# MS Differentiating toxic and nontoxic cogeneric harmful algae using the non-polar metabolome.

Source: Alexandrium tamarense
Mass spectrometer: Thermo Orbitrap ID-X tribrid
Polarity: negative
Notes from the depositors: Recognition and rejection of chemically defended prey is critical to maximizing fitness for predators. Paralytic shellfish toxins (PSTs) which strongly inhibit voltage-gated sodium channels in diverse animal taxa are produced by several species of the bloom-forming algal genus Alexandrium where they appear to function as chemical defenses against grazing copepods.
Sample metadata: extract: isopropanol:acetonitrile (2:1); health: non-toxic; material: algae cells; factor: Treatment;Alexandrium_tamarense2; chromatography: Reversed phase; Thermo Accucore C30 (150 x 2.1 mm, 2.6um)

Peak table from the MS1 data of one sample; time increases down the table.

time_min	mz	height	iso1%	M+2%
4.02	584.418	1.5e5	-	-
4.02	700.492	1.3e5	-	-
4.02	679.527	1.1e5	-	-
4.03	648.453	4.6e5	22	-
4.03	1080.933	3.4e5	89	-
4.03	889.578	1.6e5	-	-
4.03	914.598	1.5e5	-	-
4.03	719.466	1.2e5	57	-
4.03	710.558	1.2e5	-	-
4.03	850.569	1.1e5	49	-
4.03	655.458	1.1e5	-	-
4.04	313.079	1.2e5	-	-
4.04	705.542	1.2e5	-	-
4.04	970.523	1.0e5	-	-
4.05	743.511	6.4e5	50	12
4.06	741.516	5.4e5	32	-
4.06	197.808	3.6e5	-	-
4.06	1451.016	1.9e5	72	-
4.06	1596.125	1.7e5	-	-
4.06	818.582	1.1e5	-	-
4.07	1684.112	2.7e5	75	45
4.07	1611.022	2.0e5	46	-
4.07	1616.111	1.7e5	102	66
4.07	893.440	1.3e5	51	-
4.07	841.513	1.1e5	60	-
4.08	797.516	5.2e5	21	-
4.08	1030.523	3.4e5	83	28
4.08	787.191	1.1e5	-	-
4.08	799.914	1.0e5	-	-
4.09	1593.112	5.5e5	95	57
4.09	733.499	3.5e5	16	-
4.09	804.599	1.8e5	53	-
4.09	561.419	1.2e5	-	-
4.10	925.620	1.7e5	83	-
4.10	798.573	1.4e5	64	-
4.10	649.484	1.1e5	-	-
4.10	1155.930	1.1e5	85	-
4.10	653.500	1.0e5	-	-
4.10	549.527	6.3e5	37	-
4.10	579.535	5.6e5	45	-
4.10	1015.530	4.3e5	75	22
4.10	661.468	2.3e5	-	-
4.10	619.567	2.0e5	40	-
4.10	1610.019	1.7e5	-	-
4.10	173.436	1.5e5	-	-
4.10	901.621	1.2e5	72	-
4.11	745.526	5.2e5	62	-
4.11	971.503	4.7e5	58	14
4.11	495.454	3.6e5	37	-
4.11	1531.087	1.6e5	142	83
4.11	825.531	1.4e5	59	-
4.11	740.547	1.3e5	48	-
4.11	521.459	1.2e5	-	-
4.12	527.412	5.8e5	39	10
4.12	714.531	5.2e5	41	-
4.12	1417.981	5.0e5	87	48
4.12	197.808	4.9e5	-	-
4.12	873.537	2.5e5	71	-
4.12	675.484	2.3e5	43	-
4.12	869.558	1.3e5	-	-
4.12	637.577	1.3e5	-	-
4.13	774.500	6.4e5	-	-
4.13	195.811	3.9e5	-	-
4.13	199.805	2.5e5	-	-
4.13	516.428	2.2e5	-	-
4.13	730.503	1.1e5	-	-
4.13	929.490	1.0e5	-	-
4.13	1614.052	1.0e5	101	-
4.14	721.461	2.3e5	45	-
4.15	1034.525	4.0e5	68	27
4.15	1571.054	3.9e5	85	42
4.15	586.484	3.8e5	44	-
4.15	1009.555	3.7e5	69	-
4.15	751.496	1.8e5	-	-
4.15	170.833	1.4e5	-	-
4.16	759.519	3.6e5	-	-
4.16	702.531	3.2e5	48	-
4.16	1597.070	2.8e5	92	56
4.16	887.518	2.4e5	41	-
4.16	999.534	2.4e5	84	-
4.16	889.549	1.9e5	-	-
4.16	890.552	1.9e5	-	-
4.16	599.433	1.5e5	33	-
4.16	817.657	1.3e5	59	-
4.16	1059.591	1.1e5	79	-
4.17	858.610	5.2e5	48	18
4.17	647.508	4.4e5	19	-
4.17	890.525	3.9e5	57	18
4.17	825.546	3.7e5	21	21
4.17	1600.080	2.7e5	74	-
4.17	812.509	2.6e5	43	32
4.17	776.532	2.3e5	50	-
4.17	622.460	1.9e5	32	34
4.17	664.516	1.3e5	-	-
4.18	788.524	3.4e5	56	17
4.18	936.516	1.7e5	51	-
4.18	762.508	1.5e5	-	-
4.18	845.467	1.3e5	79	-
4.18	579.026	1.1e5	-	-
4.19	700.476	1.1e5	-	-
4.20	847.558	4.3e5	64	-
4.20	645.450	1.9e5	-	-
4.20	1580.145	1.1e5	78	-
4.21	797.558	2.0e5	56	-
4.21	804.509	1.3e5	61	-
4.22	870.593	3.5e5	48	15
4.22	849.585	1.2e5	-	-
4.22	387.026	1.0e5	-	-
4.22	700.484	3.3e5	-	-
4.22	838.569	3.2e5	50	17
4.22	758.519	2.0e5	-	-
4.22	724.573	1.7e5	48	-
4.22	662.476	1.6e5	-	-
4.22	878.561	1.3e5	69	-
4.23	610.460	4.7e5	48	29
4.23	767.532	3.2e5	32	-
4.23	734.467	3.0e5	39	-
4.23	657.473	2.7e5	42	-
4.23	743.532	2.1e5	46	-
4.23	779.604	1.6e5	-	-
4.23	601.468	1.2e5	-	-
4.23	425.400	1.1e5	-	-
4.24	697.460	5.4e5	-	-
4.24	727.515	5.0e5	43	9
4.24	1015.529	3.7e5	85	22
4.24	771.518	2.3e5	47	-
4.24	495.443	1.6e5	-	-
4.24	649.468	1.5e5	57	-
4.24	699.466	1.3e5	64	-
4.24	1065.582	1.0e5	-	-
4.25	945.577	4.3e5	72	22
4.25	527.412	4.1e5	36	-
4.25	674.468	3.4e5	-	-
4.25	917.544	2.7e5	71	25
4.25	550.530	2.2e5	-	-
4.25	711.484	1.8e5	46	-
4.25	758.579	1.6e5	45	-
4.25	823.573	1.3e5	79	-
4.25	621.582	1.1e5	49	-
4.25	908.611	1.1e5	90	-
4.26	631.457	2.3e5	-	-
4.26	677.609	1.9e5	-	-
4.26	495.454	1.8e5	-	-
4.26	761.517	1.5e5	-	-
4.26	828.621	1.4e5	61	-
4.26	719.510	1.1e5	49	-
4.26	780.608	1.1e5	-	-
4.26	496.457	1.0e5	-	-
4.27	698.464	2.7e5	55	30
4.27	623.536	2.1e5	44	-
4.27	1397.975	1.9e5	114	-
4.27	1293.950	1.3e5	71	-
4.27	814.533	1.1e5	-	-
4.27	1550.087	1.1e5	105	75
4.27	781.563	1.0e5	48	-
4.28	787.514	5.5e5	-	-
4.28	821.467	4.6e5	48	17
4.28	949.620	3.0e5	69	24
4.28	563.540	2.5e5	44	-
4.28	911.520	2.5e5	52	-
4.28	819.484	1.9e5	56	-
4.28	1044.564	1.8e5	-	-
4.28	969.524	1.8e5	57	-
4.28	1043.561	1.6e5	-	-
4.28	729.531	1.5e5	43	-
4.28	1057.577	1.5e5	73	-
4.28	789.511	1.5e5	50	-
4.28	846.610	1.4e5	-	-
4.28	702.493	1.2e5	-	-
4.28	739.515	1.1e5	-	-
4.29	593.551	3.9e5	46	-
4.29	1065.635	2.8e5	58	-
4.29	760.522	2.1e5	23	-
4.29	1251.942	1.4e5	81	-
4.29	922.552	1.3e5	43	-
4.30	806.542	2.1e5	74	-
4.30	627.484	2.0e5	-	-
4.30	383.353	1.6e5	-	-
4.30	677.499	1.1e5	-	-
4.30	725.500	1.0e5	61	-
4.31	529.427	4.2e5	40	-
4.31	1423.054	3.4e5	92	56
4.31	1287.733	2.9e5	78	28
4.31	1121.334	2.5e5	39	-
4.31	600.498	1.5e5	-	-
4.31	657.496	1.4e5	-	-
4.31	866.564	1.2e5	-	-
4.31	777.589	1.1e5	-	-
4.31	875.529	1.0e5	-	-
4.32	830.592	3.6e5	55	18
4.32	1333.001	2.5e5	114	49
4.32	1623.159	2.0e5	91	40
4.32	1480.075	1.2e5	96	-
4.33	1342.025	5.5e5	90	41
4.33	197.808	3.7e5	-	-
4.33	927.636	2.9e5	72	20
4.33	195.811	2.7e5	-	-
4.33	1272.016	1.8e5	108	-
4.33	1364.007	1.2e5	84	-
4.34	649.552	3.9e5	50	-
4.34	770.434	1.3e5	54	-
4.34	204.989	1.1e5	-	-
4.34	299.099	3.7e5	-	-
4.34	806.484	2.1e5	35	-
4.34	199.805	1.7e5	-	-
4.34	231.932	1.2e5	-	-
4.34	1419.997	1.1e5	115	-
4.34	714.508	1.1e5	-	-
4.35	702.531	3.6e5	44	-
4.35	823.558	3.0e5	50	20
4.35	172.830	2.9e5	-	-
4.35	933.539	2.2e5	39	-
4.35	600.499	2.1e5	37	-
4.35	872.626	1.5e5	46	-
4.35	174.829	1.4e5	-	-
4.35	951.636	1.2e5	86	-
4.35	481.463	1.1e5	-	-
4.36	632.456	6.1e5	47	-
4.36	170.833	5.5e5	-	-
4.36	168.836	3.3e5	-	-
4.36	521.470	1.8e5	43	-
4.36	172.832	1.7e5	-	-
4.36	483.454	1.6e5	-	-
4.36	1241.933	1.3e5	-	-
4.36	1009.555	1.3e5	76	-
4.36	651.531	1.3e5	-	-
4.37	749.473	2.9e5	46	-
4.37	675.568	2.7e5	49	-
4.37	611.452	2.1e5	-	-
4.37	797.558	2.0e5	-	-
4.37	1498.007	1.7e5	139	76
4.37	714.493	1.5e5	-	-
4.38	869.500	1.7e5	52	-
4.38	774.495	1.7e5	-	-
4.38	705.531	1.6e5	43	-
4.38	662.499	1.5e5	-	-
4.38	1524.003	1.4e5	59	57
4.39	764.511	1.7e5	37	-
4.39	852.584	1.6e5	40	-
4.39	732.563	1.6e5	-	-
4.39	821.534	1.3e5	-	-
4.39	467.448	1.3e5	-	-
4.39	255.233	1.2e5	-	-
4.39	981.487	1.2e5	-	-
4.39	704.519	1.1e5	-	-
4.40	1260.016	2.0e5	88	-
4.40	719.452	1.9e5	35	-
4.40	703.515	1.3e5	-	-
4.40	798.561	1.1e5	-	-
4.41	658.472	5.1e5	47	-
4.41	1347.958	1.7e5	101	-
4.41	687.484	1.4e5	-	-
4.41	979.652	1.2e5	-	-
4.41	1197.870	1.2e5	87	-
4.42	750.488	5.0e5	-	-
4.42	772.522	4.6e5	56	-
4.42	721.502	4.5e5	42	-
4.42	589.496	2.8e5	-	-
4.42	1355.000	2.6e5	91	-
4.42	1027.565	1.4e5	68	-
4.42	734.499	1.3e5	-	-
4.42	629.981	1.3e5	-	-
4.42	639.078	1.3e5	-	-
4.42	713.492	1.2e5	-	-
4.42	784.495	1.2e5	-	-
4.42	985.642	1.2e5	86	-
4.42	1044.564	1.1e5	-	-
4.42	822.538	1.0e5	-	-
4.42	1029.668	1.0e5	-	-
4.42	882.683	1.0e5	-	-
4.43	1185.994	5.9e5	78	-
4.43	1099.664	4.6e5	61	26
4.43	997.519	3.0e5	87	-
4.43	367.264	2.3e5	-	-
4.43	721.526	2.2e5	50	-
4.43	1287.035	2.1e5	46	-
4.43	173.435	2.0e5	-	-
4.43	728.547	1.9e5	45	-
4.43	614.498	1.9e5	-	-
4.43	766.505	1.6e5	-	-
4.43	1075.875	1.4e5	-	-
4.43	1205.955	1.4e5	-	-
4.43	723.557	1.2e5	-	-
4.43	1074.871	1.2e5	-	-
4.43	939.600	1.2e5	-	-
4.43	248.961	1.1e5	-	-
4.44	1118.934	2.0e5	97	47
4.44	642.490	1.9e5	-	-
4.44	1184.997	1.4e5	-	-
4.44	717.506	1.1e5	-	-
4.45	552.465	4.8e5	33	-
4.45	607.458	2.4e5	48	-
4.45	659.505	2.3e5	-	-
4.45	345.104	2.2e5	-	-
4.45	636.277	2.0e5	35	-
4.45	1437.065	1.5e5	-	-
4.45	705.502	1.1e5	-	-
4.45	770.480	1.1e5	54	-
4.45	1204.952	1.1e5	-	-
4.46	677.547	5.3e5	39	-
4.46	689.547	2.2e5	56	-
4.46	1438.070	2.2e5	-	-
4.46	1141.971	2.1e5	96	-
4.46	1039.596	1.4e5	-	-
4.46	815.506	1.1e5	-	-
4.46	754.493	1.0e5	-	-
4.46	915.546	3.5e5	50	-
4.46	746.488	3.4e5	-	-
4.46	689.511	2.6e5	-	-
4.46	1286.032	2.4e5	-	-
4.46	173.436	2.1e5	-	-
4.46	1267.056	1.7e5	-	-
4.46	800.553	1.3e5	-	-
4.47	1213.985	3.7e5	95	-
4.47	841.521	2.5e5	65	-
4.47	987.516	1.8e5	-	-
4.47	706.436	1.7e5	-	-
4.47	1293.072	1.1e5	-	-
4.48	837.529	2.8e5	78	33
4.48	731.522	2.7e5	40	-
4.48	630.487	2.4e5	-	-
4.48	688.425	2.3e5	39	-
4.48	1201.746	2.0e5	73	-
4.48	967.634	1.8e5	70	-
4.48	728.514	1.6e5	-	-
4.48	1043.561	1.6e5	-	-
4.48	649.614	1.5e5	-	-
4.48	769.547	1.3e5	-	-
4.48	1074.779	1.1e5	-	-
4.48	653.478	1.1e5	-	-
4.48	1372.030	1.1e5	-	-
4.48	676.516	1.0e5	-	-
4.49	1125.680	4.6e5	53	23
4.49	903.636	4.2e5	59	-
4.49	1103.730	3.3e5	-	-
4.49	485.274	3.3e5	-	-
4.49	1080.635	3.1e5	57	-
4.49	863.545	1.5e5	-	-
4.49	779.535	1.5e5	-	-
4.49	744.519	1.4e5	-	-
4.49	917.618	1.3e5	-	-
4.49	943.634	1.2e5	-	-
4.49	950.624	1.1e5	-	-
4.49	935.626	1.0e5	-	-
4.50	505.351	4.9e5	32	-
4.50	928.834	3.6e5	69	-
4.50	705.531	3.1e5	43	-
4.50	632.489	1.8e5	-	-
4.50	479.352	1.7e5	-	-
4.50	531.351	1.7e5	-	-
4.50	857.594	1.6e5	62	-
4.50	963.586	1.5e5	-	-
4.50	993.649	1.3e5	-	-
4.50	684.542	1.1e5	-	-
4.51	691.563	3.6e5	42	-
4.51	713.500	1.4e5	40	-
4.51	523.359	1.4e5	-	-
4.51	159.975	1.4e5	-	-
4.51	674.463	1.3e5	-	-
4.51	1393.997	1.3e5	-	-
4.51	673.516	1.0e5	-	-
4.51	529.031	1.0e5	-	-
4.52	771.451	2.2e5	47	-
4.52	1254.967	1.7e5	-	-
4.52	785.534	1.2e5	50	-
4.52	479.090	1.0e5	-	-
4.52	824.544	1.0e5	-	-
4.53	631.458	6.3e5	40	-
4.53	739.516	4.9e5	48	-
4.53	293.176	3.9e5	-	-
4.53	933.539	1.8e5	87	-
4.53	1243.934	1.5e5	95	-
4.53	725.557	1.4e5	-	-
4.53	481.463	1.4e5	-	-
4.53	841.547	1.3e5	-	-
4.53	521.470	1.1e5	-	-
4.53	1033.720	1.1e5	69	-
4.53	951.803	1.0e5	-	-
4.54	844.595	6.6e5	-	-
4.54	717.579	2.4e5	-	-
4.54	813.480	2.1e5	-	-
4.54	841.510	1.5e5	-	-
4.54	1005.668	1.3e5	71	-
4.54	942.619	1.2e5	-	-
4.54	813.553	1.2e5	-	-
4.55	875.553	6.2e5	60	20
4.55	1269.950	5.1e5	85	36
4.55	940.613	3.7e5	-	-
4.55	1385.070	2.9e5	92	49
4.55	1485.102	2.3e5	84	60
4.55	709.505	1.3e5	42	-
4.55	862.597	1.1e5	67	-
4.56	239.060	1.4e5	-	-
4.56	841.656	1.4e5	77	-
4.56	815.514	1.3e5	-	-
4.56	1600.222	1.2e5	114	92
4.57	953.652	4.8e5	85	27
4.57	840.582	4.3e5	56	-
4.57	1297.942	2.5e5	114	41
4.57	674.468	2.3e5	-	-
